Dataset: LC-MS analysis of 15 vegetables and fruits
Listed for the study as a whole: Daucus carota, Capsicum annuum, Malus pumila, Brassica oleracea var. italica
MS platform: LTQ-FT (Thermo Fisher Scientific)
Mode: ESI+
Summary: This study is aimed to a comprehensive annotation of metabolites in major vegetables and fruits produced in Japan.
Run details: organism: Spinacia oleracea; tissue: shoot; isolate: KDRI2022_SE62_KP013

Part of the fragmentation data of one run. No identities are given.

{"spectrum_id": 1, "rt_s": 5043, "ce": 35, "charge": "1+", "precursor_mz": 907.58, "productMz": [313.20, 436.14, 453.59, 454.22, 888.88], "h": [258, 180, 44, 999, 65]}

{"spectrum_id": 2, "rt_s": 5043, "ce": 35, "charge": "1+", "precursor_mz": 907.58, "productMz": [313.29, 314.34, 436.06, 437.20, 454.15, 455.28, 737.69, 846.47], "h": [281, 194, 217, 100, 999, 608, 43, 44]}

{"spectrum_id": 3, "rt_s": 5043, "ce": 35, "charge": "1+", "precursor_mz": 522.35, "productMz": [183.97, 184.99, 186.07, 504.34], "h": [196, 86, 59, 999]}

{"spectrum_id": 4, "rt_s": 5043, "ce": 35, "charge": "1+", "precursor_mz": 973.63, "productMz": [399.56, 452.40, 535.66, 650.54, 781.45, 789.25, 836.51, 931.56], "h": [999, 449, 257, 617, 726, 546, 202, 699]}

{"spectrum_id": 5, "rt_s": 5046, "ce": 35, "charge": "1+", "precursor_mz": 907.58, "productMz": [313.31, 436.16, 454.20], "h": [274, 172, 999]}

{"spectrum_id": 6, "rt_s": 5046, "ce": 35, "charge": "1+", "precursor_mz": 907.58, "productMz": [283.47, 313.23, 314.29, 436.14, 437.08, 454.11, 455.14], "h": [40, 300, 233, 105, 140, 999, 703]}

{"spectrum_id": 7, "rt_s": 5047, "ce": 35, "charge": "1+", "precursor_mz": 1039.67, "productMz": [502.41, 520.31, 534.34, 623.17], "h": [331, 999, 65, 90]}

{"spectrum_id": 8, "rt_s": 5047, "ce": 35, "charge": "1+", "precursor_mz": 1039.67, "productMz": [502.37, 503.38, 520.31, 521.31, 534.46, 623.26, 624.32], "h": [356, 170, 999, 480, 57, 91, 45]}

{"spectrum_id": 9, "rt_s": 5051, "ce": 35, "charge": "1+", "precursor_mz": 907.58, "productMz": [313.20, 314.28, 436.15, 437.21, 454.10, 455.18, 827.47, 846.78, 889.65, 890.46, 892.61], "h": [292, 68, 216, 195, 999, 644, 85, 45, 120, 50, 65]}

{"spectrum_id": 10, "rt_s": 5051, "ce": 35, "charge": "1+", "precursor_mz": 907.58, "productMz": [282.28, 313.23, 314.46, 315.32, 436.09, 437.23, 438.13, 454.18, 455.23, 456.17, 665.21, 673.41, 694.32, 762.52, 846.65, 847.48, 888.34], "h": [54, 527, 149, 88, 179, 135, 215, 649, 999, 540, 47, 47, 42, 78, 48, 144, 88]}

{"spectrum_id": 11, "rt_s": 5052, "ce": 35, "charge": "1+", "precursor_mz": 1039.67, "productMz": [502.39, 520.37, 534.44, 623.26], "h": [407, 999, 40, 115]}

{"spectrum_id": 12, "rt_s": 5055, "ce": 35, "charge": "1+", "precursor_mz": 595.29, "productMz": [317.16, 335.23, 559.27, 577.17], "h": [60, 999, 129, 330]}

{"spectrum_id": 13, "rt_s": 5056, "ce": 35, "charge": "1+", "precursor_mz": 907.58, "productMz": [313.22, 314.38, 315.25, 341.22, 401.40, 437.39, 438.36, 454.18, 455.23, 456.12, 588.74, 611.47, 680.90, 721.51, 748.18, 780.37, 803.41, 819.70], "h": [203, 380, 99, 49, 52, 217, 164, 699, 999, 604, 49, 53, 64, 71, 173, 77, 57, 55]}

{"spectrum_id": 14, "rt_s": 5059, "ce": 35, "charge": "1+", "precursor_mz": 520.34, "productMz": [184.02, 502.29], "h": [352, 999]}

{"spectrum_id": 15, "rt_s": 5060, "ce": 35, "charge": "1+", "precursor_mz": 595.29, "productMz": [317.13, 335.22, 559.27, 577.06], "h": [50, 999, 83, 244]}

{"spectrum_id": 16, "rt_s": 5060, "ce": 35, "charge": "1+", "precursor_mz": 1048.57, "productMz": [383.38, 547.16, 569.06, 788.39, 868.08, 930.89, 966.91, 992.50], "h": [426, 577, 314, 502, 999, 802, 990, 764]}

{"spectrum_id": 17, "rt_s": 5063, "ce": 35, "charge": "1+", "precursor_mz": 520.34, "productMz": [184.01, 502.35], "h": [294, 999]}

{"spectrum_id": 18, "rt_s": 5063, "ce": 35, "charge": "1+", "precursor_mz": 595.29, "productMz": [317.25, 335.27, 559.22, 577.15], "h": [44, 999, 87, 229]}

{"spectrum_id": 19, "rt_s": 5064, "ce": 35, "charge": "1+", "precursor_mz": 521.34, "productMz": [183.99, 185.05, 345.06, 502.34, 503.34], "h": [391, 65, 122, 351, 999]}

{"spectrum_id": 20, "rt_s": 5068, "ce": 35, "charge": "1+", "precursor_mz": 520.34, "productMz": [183.95, 502.31], "h": [332, 999]}

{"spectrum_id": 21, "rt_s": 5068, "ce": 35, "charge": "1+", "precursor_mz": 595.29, "productMz": [318.33, 335.18, 336.18, 578.07], "h": [44, 272, 999, 393]}

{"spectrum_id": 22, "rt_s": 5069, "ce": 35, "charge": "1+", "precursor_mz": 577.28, "productMz": [243.19, 261.23, 317.25, 335.23, 415.20, 423.25, 559.15], "h": [202, 129, 221, 999, 113, 51, 773]}

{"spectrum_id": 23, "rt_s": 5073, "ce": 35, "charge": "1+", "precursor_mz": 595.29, "productMz": [243.16, 300.05, 318.14, 335.33, 336.29, 536.20, 560.11, 560.73, 578.09], "h": [44, 41, 51, 323, 999, 46, 110, 44, 350]}

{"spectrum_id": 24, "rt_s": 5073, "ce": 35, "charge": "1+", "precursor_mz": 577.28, "productMz": [243.23, 261.15, 299.22, 317.27, 335.30, 415.29, 423.27, 559.18], "h": [154, 138, 44, 238, 999, 89, 51, 603]}

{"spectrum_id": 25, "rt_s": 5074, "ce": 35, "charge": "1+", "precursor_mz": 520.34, "productMz": [183.94, 184.95, 345.05, 503.31], "h": [272, 65, 305, 999]}

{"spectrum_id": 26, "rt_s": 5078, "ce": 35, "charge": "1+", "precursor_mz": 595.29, "productMz": [244.43, 261.09, 262.28, 335.30, 336.20, 504.42, 507.30, 555.04, 578.27, 579.42], "h": [61, 126, 97, 398, 999, 41, 59, 53, 499, 53]}

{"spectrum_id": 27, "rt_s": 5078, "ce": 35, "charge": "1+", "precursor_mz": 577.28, "productMz": [243.16, 261.19, 317.24, 335.24, 415.25, 559.18], "h": [125, 133, 206, 999, 134, 742]}

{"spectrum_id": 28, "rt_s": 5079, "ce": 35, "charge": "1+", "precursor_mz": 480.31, "productMz": [339.28, 462.19], "h": [999, 71]}

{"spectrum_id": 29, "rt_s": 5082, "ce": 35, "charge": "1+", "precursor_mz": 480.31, "productMz": [339.28, 462.11], "h": [999, 46]}

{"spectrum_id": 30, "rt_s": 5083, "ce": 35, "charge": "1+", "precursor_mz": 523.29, "productMz": [337.31, 338.32, 347.10, 505.05], "h": [228, 999, 158, 169]}

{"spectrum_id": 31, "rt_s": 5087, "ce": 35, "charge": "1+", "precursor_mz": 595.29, "productMz": [317.19, 335.25, 559.29, 577.10], "h": [58, 999, 78, 217]}

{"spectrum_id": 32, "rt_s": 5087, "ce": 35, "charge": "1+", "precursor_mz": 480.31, "productMz": [339.28], "h": [999]}

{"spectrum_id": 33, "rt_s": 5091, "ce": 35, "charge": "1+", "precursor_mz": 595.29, "productMz": [243.13, 317.24, 335.18, 559.20, 577.08], "h": [40, 52, 999, 67, 221]}

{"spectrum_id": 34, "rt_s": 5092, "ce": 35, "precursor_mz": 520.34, "productMz": [183.99, 345.04, 502.40], "h": [409, 70, 999]}

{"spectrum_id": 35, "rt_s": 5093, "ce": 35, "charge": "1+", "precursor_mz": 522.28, "productMz": [337.25, 338.34, 347.10, 505.32], "h": [175, 999, 216, 201]}

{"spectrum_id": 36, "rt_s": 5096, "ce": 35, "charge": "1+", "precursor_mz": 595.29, "productMz": [335.20, 496.37, 559.21, 576.39, 577.17], "h": [999, 75, 64, 40, 225]}

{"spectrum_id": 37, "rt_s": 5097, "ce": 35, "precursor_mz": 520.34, "productMz": [183.96, 345.10, 502.36], "h": [402, 72, 999]}

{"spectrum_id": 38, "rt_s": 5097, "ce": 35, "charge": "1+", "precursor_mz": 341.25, "productMz": [120.99, 135.02, 217.08, 247.19, 323.27], "h": [57, 70, 57, 94, 999]}

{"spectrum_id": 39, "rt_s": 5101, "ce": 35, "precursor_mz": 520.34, "productMz": [183.95, 345.07, 502.33], "h": [480, 123, 999]}

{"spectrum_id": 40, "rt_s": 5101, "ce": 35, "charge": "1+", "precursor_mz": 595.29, "productMz": [261.09, 335.26, 336.27, 402.62, 425.24, 498.46, 560.21, 564.20, 578.03], "h": [47, 232, 999, 61, 54, 47, 88, 81, 380]}

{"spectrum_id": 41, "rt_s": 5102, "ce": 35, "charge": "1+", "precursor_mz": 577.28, "productMz": [243.16, 261.17, 317.26, 335.22, 415.19, 423.16, 559.21], "h": [109, 164, 266, 999, 72, 44, 685]}

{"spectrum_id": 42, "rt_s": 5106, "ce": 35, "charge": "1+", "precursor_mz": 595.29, "productMz": [335.40, 336.32, 399.25, 439.61, 464.69, 490.89, 496.98, 498.43, 504.37, 517.16, 536.22, 537.23, 560.09, 577.17, 578.28], "h": [294, 999, 41, 45, 52, 54, 70, 55, 82, 43, 52, 68, 85, 137, 328]}

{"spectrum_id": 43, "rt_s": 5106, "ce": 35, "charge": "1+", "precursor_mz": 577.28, "productMz": [173.06, 187.18, 243.13, 261.22, 281.24, 299.10, 317.32, 335.22, 415.20, 517.30, 559.13], "h": [46, 44, 157, 89, 48, 42, 185, 999, 89, 54, 893]}

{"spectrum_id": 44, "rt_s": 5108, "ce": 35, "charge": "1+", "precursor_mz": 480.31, "productMz": [339.29, 462.14], "h": [999, 41]}

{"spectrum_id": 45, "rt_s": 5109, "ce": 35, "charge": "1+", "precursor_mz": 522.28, "productMz": [184.08, 337.32, 346.09, 503.45, 504.29], "h": [40, 999, 62, 65, 134]}

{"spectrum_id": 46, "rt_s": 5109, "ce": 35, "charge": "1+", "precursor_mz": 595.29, "productMz": [318.04, 335.26, 336.32, 424.32, 450.16, 496.54, 498.03, 536.33, 560.35, 571.80, 578.15, 579.15], "h": [125, 205, 999, 46, 59, 46, 90, 51, 98, 42, 429, 59]}

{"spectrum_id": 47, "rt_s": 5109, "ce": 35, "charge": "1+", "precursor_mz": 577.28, "productMz": [243.21, 261.29, 317.34, 335.34, 415.27, 531.13, 558.50, 559.24], "h": [152, 158, 309, 999, 154, 55, 176, 873]}

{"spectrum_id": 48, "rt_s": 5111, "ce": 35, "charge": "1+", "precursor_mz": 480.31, "productMz": [339.29, 462.18], "h": [999, 66]}

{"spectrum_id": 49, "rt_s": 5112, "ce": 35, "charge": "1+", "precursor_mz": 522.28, "productMz": [337.24, 346.16, 503.74, 504.41], "h": [999, 62, 70, 100]}

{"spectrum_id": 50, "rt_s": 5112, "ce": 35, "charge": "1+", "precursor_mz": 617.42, "productMz": [203.07, 207.12, 209.14, 221.10, 283.01, 285.52, 286.17, 300.19, 313.34, 337.30, 365.40, 373.28, 391.36, 519.33, 525.48, 537.44, 581.39, 599.45], "h": [48, 62, 60, 166, 509, 63, 189, 58, 57, 50, 65, 49, 69, 91, 79, 278, 178, 999]}

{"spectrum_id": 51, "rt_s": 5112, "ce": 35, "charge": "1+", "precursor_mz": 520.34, "productMz": [183.99, 185.05, 345.05, 346.18, 503.34], "h": [185, 66, 999, 73, 684]}

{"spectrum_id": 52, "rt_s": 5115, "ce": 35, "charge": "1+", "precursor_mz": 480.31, "productMz": [339.24, 462.28], "h": [999, 65]}

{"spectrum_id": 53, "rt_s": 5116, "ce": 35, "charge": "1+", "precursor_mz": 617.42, "productMz": [197.11, 221.05, 235.18, 264.82, 283.02, 286.17, 287.14, 300.27, 313.25, 373.33, 391.41, 393.33, 519.44, 525.38, 537.43, 581.46, 599.45, 600.64], "h": [44, 267, 62, 77, 512, 195, 94, 70, 65, 46, 115, 49, 68, 66, 281, 152, 999, 67]}

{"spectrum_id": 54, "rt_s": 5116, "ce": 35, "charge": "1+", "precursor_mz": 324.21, "productMz": [268.08], "h": [999]}

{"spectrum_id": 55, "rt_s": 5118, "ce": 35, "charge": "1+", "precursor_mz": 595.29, "productMz": [183.97, 317.09, 335.29, 424.00, 497.52, 535.14, 559.09, 576.55, 577.35], "h": [57, 86, 999, 62, 49, 46, 105, 80, 354]}

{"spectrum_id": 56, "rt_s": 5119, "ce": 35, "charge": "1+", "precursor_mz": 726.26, "productMz": [650.24, 682.19, 694.10], "h": [291, 469, 999]}

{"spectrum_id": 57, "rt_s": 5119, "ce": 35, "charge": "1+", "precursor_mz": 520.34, "productMz": [183.93, 184.95, 345.12, 346.03, 503.33], "h": [201, 67, 999, 84, 679]}

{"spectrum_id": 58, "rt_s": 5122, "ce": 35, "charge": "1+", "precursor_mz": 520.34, "productMz": [184.02, 345.06, 502.44], "h": [388, 258, 999]}

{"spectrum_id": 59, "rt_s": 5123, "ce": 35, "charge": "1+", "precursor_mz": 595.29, "productMz": [260.96, 263.56, 335.22, 397.06, 497.38, 521.34, 549.39, 551.10, 559.32, 563.42, 570.00, 577.31], "h": [61, 43, 999, 42, 49, 46, 77, 53, 78, 45, 59, 311]}

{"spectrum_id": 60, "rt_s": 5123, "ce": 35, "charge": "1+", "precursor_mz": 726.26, "productMz": [650.28, 682.27, 694.13], "h": [238, 394, 999]}

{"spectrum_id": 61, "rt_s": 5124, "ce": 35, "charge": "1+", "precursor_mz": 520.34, "productMz": [184.04, 184.98, 345.04, 346.08, 502.68, 503.38], "h": [192, 50, 999, 90, 55, 588]}

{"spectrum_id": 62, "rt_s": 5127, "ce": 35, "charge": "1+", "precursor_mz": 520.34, "productMz": [183.95, 345.08, 502.44], "h": [410, 272, 999]}

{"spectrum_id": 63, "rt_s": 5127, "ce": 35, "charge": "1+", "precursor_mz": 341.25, "productMz": [120.92, 135.00, 231.05, 247.23, 323.20], "h": [45, 76, 50, 82, 999]}

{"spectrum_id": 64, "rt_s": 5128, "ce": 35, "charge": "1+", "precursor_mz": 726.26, "productMz": [650.21, 682.17, 693.60, 694.26], "h": [240, 284, 120, 999]}

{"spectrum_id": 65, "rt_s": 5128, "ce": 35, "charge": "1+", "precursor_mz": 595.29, "productMz": [235.11, 299.34, 317.20, 321.09, 335.23, 351.15, 375.37, 455.76, 476.79, 497.59, 536.68, 556.19, 559.14, 563.04, 576.65, 577.40, 585.80, 586.83], "h": [41, 42, 62, 53, 999, 40, 49, 51, 51, 102, 60, 66, 44, 57, 215, 422, 41, 122]}

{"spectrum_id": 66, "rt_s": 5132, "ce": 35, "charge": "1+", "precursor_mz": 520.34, "productMz": [184.04, 345.07, 502.42], "h": [422, 208, 999]}

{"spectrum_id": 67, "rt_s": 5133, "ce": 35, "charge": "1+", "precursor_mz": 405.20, "productMz": [154.98, 215.15, 233.12, 307.20, 319.36, 351.25, 369.26, 387.13], "h": [46, 165, 204, 234, 50, 72, 142, 999]}

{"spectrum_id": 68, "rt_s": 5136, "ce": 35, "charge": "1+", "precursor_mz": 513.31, "productMz": [215.12, 245.17, 261.19, 263.18, 305.25, 337.29, 341.27, 357.24, 359.15, 379.36, 385.21, 403.27, 421.33, 441.31, 449.38, 459.21, 477.25, 495.27], "h": [141, 380, 118, 387, 467, 999, 112, 139, 169, 283, 229, 163, 140, 225, 123, 406, 449, 810]}

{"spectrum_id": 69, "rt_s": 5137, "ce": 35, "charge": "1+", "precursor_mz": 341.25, "productMz": [121.00, 135.03, 231.05, 247.20, 323.20], "h": [60, 70, 51, 108, 999]}

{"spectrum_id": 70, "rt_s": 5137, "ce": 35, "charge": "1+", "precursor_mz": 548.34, "productMz": [245.27, 263.18, 337.26, 355.16, 495.42, 513.31, 530.50], "h": [55, 160, 244, 644, 144, 999, 91]}

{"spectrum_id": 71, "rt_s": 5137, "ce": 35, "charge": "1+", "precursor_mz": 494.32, "productMz": [184.05, 339.37, 476.28], "h": [306, 45, 999]}

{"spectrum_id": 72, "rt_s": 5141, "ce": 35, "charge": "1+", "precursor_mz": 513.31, "productMz": [215.00, 245.18, 263.23, 287.28, 305.33, 337.25, 341.27, 357.27, 365.38, 379.31, 385.22, 403.33, 431.43, 441.38, 449.28, 459.42, 477.27, 495.24], "h": [117, 266, 355, 114, 296, 999, 110, 124, 101, 226, 96, 110, 137, 167, 106, 220, 345, 659]}

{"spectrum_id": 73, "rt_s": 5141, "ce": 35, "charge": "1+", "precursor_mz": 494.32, "productMz": [184.02, 476.29], "h": [247, 999]}

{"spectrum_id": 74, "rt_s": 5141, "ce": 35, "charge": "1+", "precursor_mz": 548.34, "productMz": [245.30, 263.16, 337.32, 355.21, 495.32, 513.31, 530.48, 531.37], "h": [88, 138, 243, 629, 115, 999, 103, 59]}
